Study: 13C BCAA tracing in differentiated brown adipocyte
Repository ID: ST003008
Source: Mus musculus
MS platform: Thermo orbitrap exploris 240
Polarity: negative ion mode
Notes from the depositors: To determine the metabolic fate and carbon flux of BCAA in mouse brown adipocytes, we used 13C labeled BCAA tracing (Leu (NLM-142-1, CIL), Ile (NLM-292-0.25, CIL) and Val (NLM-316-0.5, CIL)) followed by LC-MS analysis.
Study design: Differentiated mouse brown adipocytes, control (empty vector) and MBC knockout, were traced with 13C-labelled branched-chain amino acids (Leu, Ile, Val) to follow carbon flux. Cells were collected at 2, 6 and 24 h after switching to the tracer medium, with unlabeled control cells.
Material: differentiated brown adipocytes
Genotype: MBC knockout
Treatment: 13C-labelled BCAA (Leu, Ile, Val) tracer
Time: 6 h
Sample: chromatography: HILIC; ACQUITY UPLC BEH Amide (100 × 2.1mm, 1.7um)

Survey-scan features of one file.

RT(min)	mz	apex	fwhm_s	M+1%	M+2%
0.13	217.0659	7.5e4	4	-	-
0.28	217.0659	7.8e4	9	-	-
0.32	217.0658	7.2e4	2	-	-
0.48	217.0659	8.0e4	11	-	-
0.53	178.8804	6.7e5	1	-	-
0.53	215.0328	5.5e5	1	-	-
0.53	87.0087	5.4e5	1	-	-
0.53	293.1799	5.2e5	2	-	-
0.53	213.0557	5.0e5	1	-	-
0.53	179.0561	4.9e5	2	-	-
0.53	305.0821	3.9e5	1	-	-
0.53	114.9363	3.8e5	1	-	-
0.53	124.0074	2.9e5	2	-	-
0.53	155.8742	2.8e5	1	-	-
0.53	180.8786	2.4e5	1	-	-
0.53	269.2486	2.3e5	2	-	-
0.53	229.0507	2.0e5	1	-	-
0.53	134.0472	1.7e5	1	-	-
0.53	253.2173	1.5e5	4	-	-
0.53	166.0145	1.5e5	2	-	-
0.53	137.0244	1.4e5	2	-	-
0.53	168.9893	1.3e5	2	-	-
0.53	101.0244	1.3e5	8	-	-
0.53	98.0247	1.1e5	3	-	-
0.53	129.0557	7.3e4	1	-	-
0.54	397.2262	8.5e5	1	16	-
0.54	187.0070	5.9e5	2	-	-
0.54	365.2668	5.3e5	3	-	-
0.54	156.9907	5.2e5	2	-	-
0.54	172.9913	5.1e5	2	-	-
0.54	126.9051	5.1e5	4	-	-
0.54	424.1772	5.1e5	3	31	-
0.54	221.0489	4.7e5	3	-	-
0.54	353.1998	4.5e5	1	-	-
0.54	279.1636	4.4e5	1	-	-
0.54	209.0853	4.4e5	1	-	-
0.54	316.9362	3.9e5	1	-	-
0.54	239.0774	3.4e5	2	-	-
0.54	281.2487	3.3e5	3	26	-
0.54	309.1744	3.2e5	1	-	-
0.54	411.2418	3.2e5	1	-	-
0.54	88.0040	3.1e5	4	-	-
0.54	195.0696	2.7e5	1	-	-
0.54	286.1352	2.6e5	1	-	-
0.54	226.0180	2.4e5	1	-	-
0.54	117.9287	2.3e5	10	-	-
0.54	182.0095	1.9e5	1	-	-
0.54	425.2575	1.9e5	1	-	-
0.54	149.9945	1.9e5	13	-	-
0.54	242.0519	1.8e5	1	-	-
0.54	156.0014	1.8e5	19	-	-
0.54	323.1902	1.7e5	1	-	-
0.54	367.2157	1.6e5	1	-	-
0.54	421.2263	1.5e5	1	-	-
0.54	397.1580	1.5e5	3	-	-
0.54	381.3733	1.4e5	1	-	-
0.54	440.1510	1.4e5	2	-	-
0.54	337.1328	1.3e5	1	-	-
0.54	129.0306	1.3e5	10	-	-
0.54	292.8914	1.2e5	6	-	-
0.54	395.3892	1.2e5	3	-	-
0.54	130.9573	1.1e5	2	-	-
0.54	256.9611	1.0e5	8	-	-
0.54	118.9269	9.7e4	3	-	-
0.54	368.2413	9.6e4	6	-	-
0.54	187.0419	9.1e4	2	-	-
0.54	165.0193	8.9e4	1	-	-
0.54	241.0723	8.7e4	2	-	-
0.54	235.9537	7.6e4	1	-	-
0.54	269.2123	7.5e4	3	-	-
0.54	465.2891	8.2e5	1	26	-
0.54	179.9890	8.1e5	12	-	-
0.54	213.9638	5.6e5	3	-	-
0.54	314.9389	4.4e5	1	-	-
0.54	181.0540	4.3e5	2	-	-
0.54	455.2683	3.6e5	1	-	-
0.54	162.9823	3.2e5	5	-	-
0.54	426.1356	3.2e5	3	-	-
0.54	687.3734	3.1e5	2	-	-
0.54	469.2838	2.8e5	2	-	-
0.54	158.9391	2.7e5	13	-	-
0.54	367.3575	2.1e5	1	-	-
0.54	437.1767	2.0e5	2	-	-
0.54	495.1395	1.8e5	3	-	-
0.54	208.9405	1.7e5	2	-	-
0.54	160.9566	1.6e5	2	-	-
0.54	481.2993	1.6e5	1	-	-
0.54	367.2305	1.5e5	1	-	-
0.54	75.0087	1.5e5	3	-	-
0.54	305.0233	1.4e5	9	-	-
0.54	114.9341	1.4e5	6	-	-
0.54	162.9537	1.4e5	1	-	-
0.54	315.1367	1.3e5	2	-	-
0.54	483.2997	1.3e5	2	-	-
0.54	503.2058	1.2e5	2	-	-
0.54	96.9601	1.2e5	10	-	-
0.54	233.0854	1.1e5	1	-	-
0.54	84.8007	1.0e5	2	-	-
0.54	115.0765	8.2e4	1	-	-
0.55	651.3759	9.7e5	2	44	-
0.55	441.2525	7.8e5	2	-	-
0.55	673.3576	5.5e5	2	44	-
0.55	665.3915	5.1e5	2	34	-
0.55	423.1608	4.1e5	3	-	-
0.55	73.0295	4.0e5	70	-	-
0.55	417.2102	3.9e5	3	34	-
0.55	305.1759	3.6e5	2	-	-
0.55	258.1218	3.5e5	2	-	-
0.55	81.2968	3.0e5	2	-	-
0.55	279.1272	2.7e5	2	-	-
0.55	383.1425	2.7e5	3	-	-
0.55	437.2578	2.4e5	2	-	-
0.55	182.9887	2.1e5	13	-	-
0.55	495.3361	1.7e5	2	-	-
0.55	80.9168	1.5e5	9	-	-
0.55	505.2472	1.4e5	3	-	-
0.55	336.1490	1.4e5	2	-	-
0.55	201.0228	1.3e5	2	-	-
0.55	374.8941	1.2e5	8	-	-
0.55	277.1809	1.1e5	2	-	-
0.55	221.0127	1.0e5	9	-	-
0.55	136.1075	1.0e5	18	-	-
0.55	78.9188	9.9e4	10	-	-
0.55	155.9608	8.1e4	3	-	-
0.55	121.0314	7.6e4	3	-	-
0.55	481.3201	7.5e4	2	-	-
0.55	623.3445	8.5e5	3	-	-
0.55	183.0118	8.2e5	3	-	-
0.55	212.0023	8.0e5	2	-	-
0.55	659.3422	7.6e5	2	36	-
0.55	277.1445	5.0e5	3	-	-
0.55	249.1498	3.3e5	2	-	-
0.55	161.9136	2.8e5	4	-	-
0.55	489.1904	2.8e5	3	-	-
0.55	79.9573	2.7e5	13	-	-
0.55	77.7929	2.6e5	2	-	-
0.55	425.1094	2.2e5	2	-	-
0.55	475.1745	2.2e5	2	-	-
0.55	675.3159	1.7e5	2	-	-
0.55	183.0088	1.7e5	2	-	-
0.55	322.1334	1.6e5	2	-	-
0.55	709.4285	1.4e5	2	-	-
0.55	306.1017	1.2e5	4	-	-
0.55	79.9566	9.7e4	5	-	-
0.55	491.2317	8.4e4	2	-	-
0.55	161.0454	6.9e4	4	-	-
0.56	379.1556	9.6e5	3	-	-
0.56	337.1845	6.6e5	4	-	-
0.56	645.3265	4.7e5	2	-	-
0.56	409.1452	3.9e5	2	-	-
0.56	369.1269	1.9e5	2	-	-
0.56	198.0044	1.7e5	3	-	-
0.56	273.1175	1.5e5	5	-	-
0.56	239.9973	1.3e5	5	-	-
0.56	197.0274	1.3e5	2	-	-
0.56	200.9864	1.2e5	7	-	-
0.56	491.0146	7.5e4	3	-	-
0.58	382.1301	6.8e5	4	-	-
0.58	169.0142	5.4e5	3	-	-
0.58	223.0202	2.9e5	15	-	-
0.58	235.0647	2.8e5	10	-	-
0.58	113.9909	2.4e5	3	-	-
0.58	116.0353	2.1e5	6	-	-
0.58	308.1174	1.5e5	3	-	-
0.58	156.9986	1.2e5	19	-	-
0.58	291.1272	1.0e5	4	-	-
0.58	121.9996	9.3e4	10	-	-
0.58	156.0051	8.9e4	9	-	-
0.59	285.0440	7.8e5	5	-	-
0.59	203.0021	6.8e5	4	-	-
0.59	493.4051	4.3e5	3	27	-
0.59	126.9530	3.7e5	4	-	-
0.61	295.1374	9.2e5	4	-	-
0.61	361.0593	8.7e5	3	-	-
0.61	547.2618	8.7e5	3	-	-
0.61	793.4034	8.5e5	3	-	-
0.61	167.0380	8.0e5	6	-	-
0.61	154.9988	2.0e5	4	-	-
0.62	91.0221	8.1e5	4	-	-
0.62	266.1195	7.8e5	3	-	-
0.62	561.0726	4.3e5	3	-	-
0.62	298.0468	1.7e5	5	-	-
0.62	100.9336	1.5e5	11	-	-
0.62	91.0210	1.5e5	3	-	-
0.62	416.0222	1.4e5	4	-	-
0.62	132.9235	9.2e4	8	-	-
0.64	299.0265	8.3e5	4	-	-
0.64	203.0857	8.0e5	3	-	-
0.64	202.0708	7.6e5	4	-	-
0.64	221.1548	5.9e5	3	-	-
0.64	255.9634	5.8e5	3	-	-
0.64	251.0597	5.7e5	3	-	-
0.64	232.9248	5.3e5	4	-	-
0.64	126.9957	5.1e5	4	-	-
0.64	143.9915	4.9e5	15	-	-
0.64	202.0904	4.7e5	9	-	-
0.64	314.9281	4.3e5	4	-	-
0.64	114.9948	3.0e5	10	-	-
0.64	130.0139	2.5e5	23	-	-
0.64	119.0170	2.3e5	16	-	-
0.64	310.9021	2.3e5	8	-	-
0.64	265.0752	1.9e5	13	-	-
0.64	154.9475	1.8e5	7	-	-
0.64	396.9307	1.7e5	3	-	-
0.64	297.1345	1.7e5	5	-	-
0.64	292.9460	1.7e5	4	-	-
0.64	257.1396	1.6e5	4	-	-
0.64	196.9943	1.3e5	9	-	-
0.64	180.0302	1.2e5	10	-	-
0.64	305.2152	1.2e5	4	-	-
0.64	121.0886	1.1e5	37	-	-
0.64	115.0401	9.6e4	15	-	-
0.64	112.0517	8.4e4	31	-	-
0.65	130.9442	9.1e5	11	-	-
0.65	172.9579	9.0e5	5	-	-
0.65	115.9208	8.0e5	11	-	-
0.65	254.9612	4.7e5	6	-	-
0.65	84.9512	4.3e5	5	-	-
0.65	377.0731	3.1e5	3	-	-
0.65	506.1965	3.0e5	4	-	-
0.65	94.0047	2.2e5	10	-	-
0.65	336.9644	1.6e5	4	-	-
0.65	437.0401	1.6e5	4	-	-
0.65	332.8955	1.4e5	5	-	-
0.65	232.9792	1.3e5	8	-	-
0.65	167.9317	9.8e4	3	-	-
0.65	116.9209	9.3e4	9	-	-
0.67	113.9914	4.5e5	9	-	-
0.67	131.9444	1.4e5	6	-	-
0.67	183.1028	1.4e5	8	-	-
0.68	167.0377	9.6e5	3	-	-
0.68	135.9452	5.1e5	6	-	-
0.68	246.0079	3.6e5	5	-	-
0.68	200.0467	2.8e5	5	-	-
0.68	137.9406	2.2e5	6	-	-
0.68	111.9472	1.6e5	16	-	-
0.69	225.0078	9.3e5	3	-	-
0.69	193.0870	4.4e5	4	-	-
0.69	92.9280	1.2e5	46	-	-
0.71	207.0121	9.4e5	3	-	-
0.71	401.2908	5.2e5	4	-	-
0.71	155.0715	3.8e5	5	-	-
0.71	182.9969	2.8e5	9	-	-
0.71	98.0248	2.2e5	5	-	-
0.71	138.9707	1.9e5	10	-	-
0.71	197.0820	1.3e5	6	-	-
0.72	323.1900	9.6e5	5	-	-
0.72	340.2100	9.0e5	3	-	-
0.72	271.2282	8.8e5	3	-	-
0.72	223.0613	8.6e5	3	-	-
0.72	365.2670	8.5e5	3	-	-
0.72	80.9652	8.2e5	3	-	-
0.72	221.1546	8.1e5	3	-	-
0.72	373.2956	7.9e5	3	-	-
0.72	267.0910	7.6e5	3	-	-
0.72	342.2465	7.3e5	3	-	-
0.72	393.2679	6.5e5	5	-	-
0.72	240.0564	6.5e5	3	-	-
0.72	197.1549	6.3e5	3	-	-
0.72	277.1447	6.0e5	5	-	-
0.72	353.2097	5.8e5	3	-	-
0.72	177.0407	5.1e5	7	-	-
0.72	313.1918	4.6e5	3	-	-
0.72	155.9775	4.5e5	3	-	-
0.72	375.2569	4.3e5	3	-	-
0.72	235.1817	4.1e5	4	-	-
0.72	201.0709	4.0e5	3	-	-
0.72	363.2204	2.7e5	3	-	-
0.72	327.1819	2.2e5	3	-	-
0.72	201.1132	2.1e5	4	-	-
0.72	201.0585	2.0e5	10	-	-
0.72	338.2090	1.8e5	3	-	-
0.74	229.1446	9.1e5	4	-	-
0.74	323.2206	7.0e5	3	-	-
0.74	378.1531	4.1e5	3	-	-
0.74	183.1391	1.9e5	6	-	-
0.75	231.9436	1.0e6	6	-	-
0.75	316.9213	7.2e5	3	-	-
0.75	119.9471	6.2e5	43	-	-
0.75	244.8973	3.6e5	4	-	-
0.75	243.8995	3.4e5	6	-	-
0.75	287.9450	2.8e5	4	-	-
0.75	401.8986	2.8e5	3	-	-
0.75	116.9725	2.3e5	11	-	-
0.75	203.0230	2.1e5	5	-	-
0.75	286.9676	2.0e5	4	-	-
0.75	236.9923	1.7e5	4	-	-
0.75	247.9177	1.2e5	4	-	-
0.75	148.9702	1.0e5	6	-	-
0.75	118.9696	8.9e4	17	-	-
0.75	231.0430	8.9e4	4	-	-
0.75	199.0980	7.7e4	6	-	-
0.75	293.1613	7.2e4	4	-	-
0.75	262.9231	6.5e4	6	-	-
0.75	416.0216	6.4e4	13	-	-
0.77	206.9613	9.7e5	7	10	-
0.77	163.0400	8.9e5	10	12	-
0.77	203.9706	8.4e5	7	-	-
0.77	205.9676	4.6e5	8	-	-
0.77	284.9705	3.0e5	5	-	-
0.77	332.8954	2.5e5	4	-	-
0.77	169.0174	1.7e5	4	-	-
0.77	289.9420	1.6e5	4	-	-
0.77	162.9714	1.2e5	6	-	-
0.77	91.0553	6.3e4	5	-	-
0.78	179.0381	4.0e5	19	-	-
0.78	237.0804	1.7e5	14	-	-
0.78	292.0151	1.4e5	5	-	-
0.78	248.0802	1.3e5	9	-	-
0.78	299.0822	1.2e5	14	-	-
0.78	294.0123	9.6e4	4	-	-
0.78	355.0102	9.4e4	5	-	-
0.78	283.0366	7.9e4	5	-	-
0.78	277.0878	7.1e4	10	-	-
0.80	195.0317	2.6e5	14	-	-
0.80	211.0588	1.8e5	20	-	-
0.80	315.1887	1.3e5	4	-	-
0.80	361.0318	1.2e5	8	-	-
0.80	363.0288	9.3e4	9	-	-
0.80	232.9248	8.3e4	4	-	-
0.80	185.0093	7.4e4	4	-	-
0.80	135.9210	7.3e4	10	-	-
0.80	495.3011	6.9e4	6	-	-
0.80	357.0073	6.3e4	4	-	-
0.81	233.0529	3.0e5	13	-	-
0.81	126.9360	2.8e5	10	-	-
0.81	252.1164	1.2e5	20	-	-
0.81	278.0124	1.1e5	16	-	-
0.81	144.1112	9.6e4	8	-	-
0.81	351.0992	9.5e4	11	-	-
0.81	78.9189	9.1e4	14	-	-
0.81	196.9776	8.7e4	5	-	-
0.81	187.0145	7.6e4	3	-	-
0.83	193.0345	7.0e5	15	-	-
0.83	121.9441	2.1e5	34	-	-
0.83	337.0239	2.0e5	3	-	-
0.83	130.9573	9.0e4	16	-	-
0.83	202.0512	7.1e4	3	-	-
0.83	212.0750	7.0e4	15	-	-
0.84	135.0709	5.4e5	7	-	-
0.84	214.0334	1.4e5	13	-	-
0.84	216.0756	1.2e5	14	-	-
0.84	375.1435	9.6e4	12	-	-
0.84	135.9709	7.3e4	13	-	-
0.85	309.1151	3.1e5	15	-	-
0.85	113.9914	3.1e5	10	-	-
0.85	187.0423	2.8e5	41	-	-
0.85	279.2331	2.3e5	5	-	-
0.85	248.0600	9.6e4	4	-	-
0.85	286.1241	8.5e4	4	-	-
0.85	263.1289	8.4e4	9	-	-
0.85	401.2907	8.0e4	5	-	-
0.87	413.2979	6.8e5	6	24	-
0.87	349.2048	6.1e5	7	-	-
0.87	115.0037	5.0e5	4	-	-
0.87	511.4736	4.7e5	4	-	-
0.87	202.0699	4.0e5	9	-	-
0.87	317.2508	3.5e5	7	-	-
0.87	206.9970	3.4e5	13	-	-
0.87	533.4555	3.2e5	4	-	-
0.87	135.0647	2.6e5	4	-	-
0.87	292.1377	1.9e5	14	-	-
0.87	312.2548	1.8e5	4	-	-
0.87	209.0086	1.7e5	13	-	-
0.87	347.2798	1.7e5	5	-	-
0.87	411.2824	1.4e5	4	-	-
0.87	429.2718	1.4e5	4	-	-
0.87	175.0612	1.2e5	7	-	-
0.87	305.0313	1.2e5	16	-	-
0.87	166.0146	1.1e5	17	-	-
0.87	121.9719	9.9e4	10	-	-
0.87	173.0041	8.1e4	10	-	-
0.87	394.0921	8.0e4	11	-	-
0.87	114.9343	7.1e4	26	-	-
0.87	127.0150	7.0e4	12	-	-
0.87	247.0648	6.9e4	7	-	-
0.88	116.9286	7.7e5	4	-	-
0.88	231.0638	3.1e5	17	-	-
0.88	467.1735	2.3e5	4	-	-
0.88	497.4574	2.0e5	3	-	-
0.88	469.1707	1.7e5	4	-	-
0.88	127.0039	1.5e5	10	-	-
0.88	303.2339	1.3e5	7	-	-
0.88	219.0502	1.2e5	13	-	-
0.88	298.2389	1.0e5	4	-	-
0.88	184.0287	9.9e4	10	-	-
0.88	119.9939	9.5e4	24	-	-
0.88	312.0939	8.8e4	8	-	-
0.88	301.2388	8.7e4	6	-	-
0.88	85.9996	8.1e4	22	-	-
0.88	339.1999	7.3e4	10	-	-
0.88	121.0313	6.6e4	11	-	-
0.90	106.0776	5.7e5	17	-	-
0.90	239.2017	2.7e5	4	-	-
0.90	89.0429	2.0e5	13	-	-
0.90	182.9886	1.8e5	6	-	-
0.90	378.1182	1.5e5	13	-	-
0.90	399.2822	1.4e5	5	-	-
0.90	451.2060	1.3e5	15	-	-
0.90	135.0912	1.3e5	11	-	-
